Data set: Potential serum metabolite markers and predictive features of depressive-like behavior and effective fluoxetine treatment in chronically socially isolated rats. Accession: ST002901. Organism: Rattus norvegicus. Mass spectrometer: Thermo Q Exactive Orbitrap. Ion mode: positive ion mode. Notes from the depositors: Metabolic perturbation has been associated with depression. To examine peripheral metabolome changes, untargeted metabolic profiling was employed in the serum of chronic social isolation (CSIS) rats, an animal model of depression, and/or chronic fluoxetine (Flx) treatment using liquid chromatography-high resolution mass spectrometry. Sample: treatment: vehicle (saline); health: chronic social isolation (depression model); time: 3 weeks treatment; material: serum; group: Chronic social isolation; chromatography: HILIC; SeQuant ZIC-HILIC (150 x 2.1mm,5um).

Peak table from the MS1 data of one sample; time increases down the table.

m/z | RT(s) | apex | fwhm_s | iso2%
83.0515 | 719 | 8.1e4 | 49 | -
202.1070 | 719 | 8.0e4 | 33 | -
130.0649 | 719 | 7.9e4 | 23 | -
151.0475 | 722 | 1.5e6 | 10 | -
101.0708 | 722 | 1.2e6 | 10 | -
148.0732 | 722 | 9.7e5 | 10 | -
117.0656 | 722 | 9.6e5 | 10 | -
79.0429 | 722 | 9.2e5 | 13 | -
268.9822 | 722 | 2.1e5 | 10 | -
113.1071 | 722 | 1.7e5 | 16 | -
80.0494 | 722 | 1.4e5 | 26 | -
207.0138 | 722 | 1.2e5 | 13 | -
175.1074 | 722 | 7.9e4 | 30 | -
304.0992 | 722 | 7.4e4 | 16 | -
149.0264 | 726 | 6.3e5 | 13 | -
218.0007 | 729 | 3.6e5 | 10 | -
285.9878 | 729 | 3.6e5 | 10 | -
318.0640 | 729 | 1.7e5 | 13 | -
143.0813 | 729 | 5.7e4 | 83 | -
264.1069 | 729 | 5.5e4 | 13 | -
129.1044 | 729 | 3.1e4 | 73 | -
82.9448 | 729 | 2.6e4 | 30 | -
74.0963 | 732 | 1.1e6 | 46 | -
114.0660 | 732 | 1.1e6 | 72 | -
120.0653 | 732 | 1.0e6 | 30 | 4
87.0551 | 732 | 8.5e5 | 13 | -
173.0917 | 732 | 8.4e5 | 10 | -
116.0340 | 732 | 5.3e5 | 10 | -
130.0860 | 732 | 4.9e5 | 56 | -
60.0558 | 732 | 4.7e5 | 23 | -
141.1131 | 732 | 4.6e5 | 33 | -
127.0863 | 732 | 4.2e5 | 13 | -
203.1022 | 732 | 4.0e5 | 13 | -
154.0205 | 732 | 3.6e5 | 13 | -
496.3385 | 732 | 3.0e5 | 132 | -
165.0877 | 732 | 3.0e5 | 10 | -
74.0236 | 732 | 2.7e5 | 13 | -
518.3203 | 732 | 2.0e5 | 23 | -
544.3384 | 732 | 1.7e5 | 63 | -
189.0866 | 732 | 1.5e5 | 10 | -
520.3386 | 732 | 1.5e5 | 136 | -
157.0605 | 732 | 1.3e5 | 10 | -
200.9953 | 732 | 1.2e5 | 10 | -
251.0995 | 732 | 1.1e5 | 17 | -
546.3518 | 732 | 1.1e5 | 20 | -
124.0886 | 732 | 1.1e5 | 39 | -
138.0546 | 732 | 1.0e5 | 26 | -
542.3203 | 732 | 9.4e4 | 20 | -
566.3196 | 732 | 9.0e4 | 16 | -
282.1177 | 732 | 8.3e4 | 23 | -
238.1114 | 732 | 8.1e4 | 100 | -
157.0969 | 732 | 8.0e4 | 66 | -
274.0891 | 732 | 7.1e4 | 13 | -
219.1335 | 732 | 6.8e4 | 10 | -
219.0971 | 732 | 6.7e4 | 10 | -
126.0660 | 732 | 6.4e4 | 893 | -
209.9456 | 732 | 6.3e4 | 50 | -
265.1111 | 732 | 5.8e4 | 53 | -
154.0581 | 732 | 5.3e4 | 23 | -
229.1542 | 732 | 5.3e4 | 50 | -
136.0480 | 732 | 5.0e4 | 43 | -
145.1050 | 732 | 5.0e4 | 43 | -
134.0809 | 732 | 4.7e4 | 37 | -
808.5793 | 732 | 4.5e4 | 40 | -
201.1230 | 732 | 3.8e4 | 37 | -
75.0633 | 732 | 3.5e4 | 126 | -
804.5461 | 732 | 3.3e4 | 20 | -
112.0867 | 732 | 3.0e4 | 73 | -
121.0839 | 732 | 2.9e4 | 50 | -
129.0737 | 732 | 2.8e4 | 63 | -
815.6957 | 732 | 2.8e4 | 86 | -
146.0809 | 736 | 6.9e5 | 59 | -
150.0758 | 736 | 6.0e5 | 13 | -
106.0527 | 736 | 3.7e5 | 10 | -
166.0861 | 736 | 3.2e5 | 73 | -
234.0967 | 736 | 2.4e5 | 27 | -
252.1071 | 736 | 1.8e5 | 27 | -
150.0580 | 736 | 1.5e5 | 66 | -
92.0463 | 736 | 1.3e5 | 13 | -
66.0339 | 736 | 1.3e5 | 915 | -
110.0598 | 736 | 1.0e5 | 238 | -
336.1908 | 736 | 9.1e4 | 13 | -
76.0756 | 736 | 8.2e4 | 307 | -
140.0704 | 736 | 6.6e4 | 66 | -
238.1088 | 736 | 6.0e4 | 63 | -
125.0758 | 736 | 4.9e4 | 76 | -
144.0805 | 736 | 4.5e4 | 156 | -
182.0809 | 736 | 3.5e4 | 93 | -
172.0964 | 736 | 2.9e4 | 93 | -
896.4834 | 739 | 7.4e5 | 13 | -
249.1075 | 739 | 5.3e5 | 13 | -
83.0686 | 739 | 7.0e4 | 20 | -
134.0445 | 742 | 1.7e6 | 13 | -
139.0550 | 742 | 5.6e5 | 13 | -
178.0084 | 742 | 2.1e5 | 13 | -
183.0188 | 742 | 6.7e4 | 13 | -
272.0791 | 746 | 3.2e4 | 17 | -
362.9253 | 746 | 2.8e4 | 13 | -
141.1132 | 749 | 5.1e5 | 17 | -
164.0915 | 749 | 3.4e5 | 17 | -
